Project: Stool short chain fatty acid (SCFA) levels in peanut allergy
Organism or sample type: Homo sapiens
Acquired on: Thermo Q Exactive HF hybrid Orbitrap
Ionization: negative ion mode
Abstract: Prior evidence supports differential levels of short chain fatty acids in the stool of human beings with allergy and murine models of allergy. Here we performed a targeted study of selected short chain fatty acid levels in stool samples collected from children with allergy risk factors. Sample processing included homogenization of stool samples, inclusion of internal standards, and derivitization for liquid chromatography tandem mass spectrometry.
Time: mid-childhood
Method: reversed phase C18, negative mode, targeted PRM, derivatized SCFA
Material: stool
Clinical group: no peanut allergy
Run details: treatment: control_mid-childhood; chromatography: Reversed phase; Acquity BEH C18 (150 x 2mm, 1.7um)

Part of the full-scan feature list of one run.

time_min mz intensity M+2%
8.44 374.0612 4.2e3 -
8.44 243.1602 4.1e3 -
8.44 436.9883 3.9e3 -
8.44 174.9965 6.9e3 -
8.44 374.0765 6.8e3 -
8.44 225.1674 4.7e3 -
8.44 411.1465 4.1e3 -
8.44 332.9325 4.1e3 -
8.44 452.0929 2.1e4 -
8.44 235.9904 8.4e3 -
8.44 181.0157 4.9e3 -
8.45 401.0954 6.8e3 -
8.45 294.9858 4.0e3 -
8.45 438.8744 4.9e3 -
8.45 417.1171 4.8e3 -
8.45 171.8312 4.6e3 -
8.46 187.9413 8.6e3 -
8.46 385.1523 1.3e4 -
8.46 327.8596 4.4e3 -
8.46 314.8511 3.8e3 -
8.46 390.8749 3.7e3 -
8.47 388.1712 9.2e3 -
8.47 235.8632 7.6e3 -
8.47 296.9818 4.5e3 -
8.48 327.9742 1.3e4 -
8.48 224.9213 7.8e3 -
8.48 292.9093 6.8e3 -
8.48 369.8613 3.9e3 -
8.48 227.1287 3.8e3 -
8.48 352.0790 1.6e4 -
8.49 207.9842 4.1e3 -
8.49 387.1151 4.0e3 -
8.49 164.8948 3.8e3 -
8.49 346.1048 1.9e4 -
8.49 157.8716 7.0e3 -
8.49 420.0667 4.1e3 -
8.50 363.0951 6.1e3 -
8.50 175.9681 5.5e3 -
8.50 267.9090 1.1e4 -
8.50 309.8704 5.6e3 -
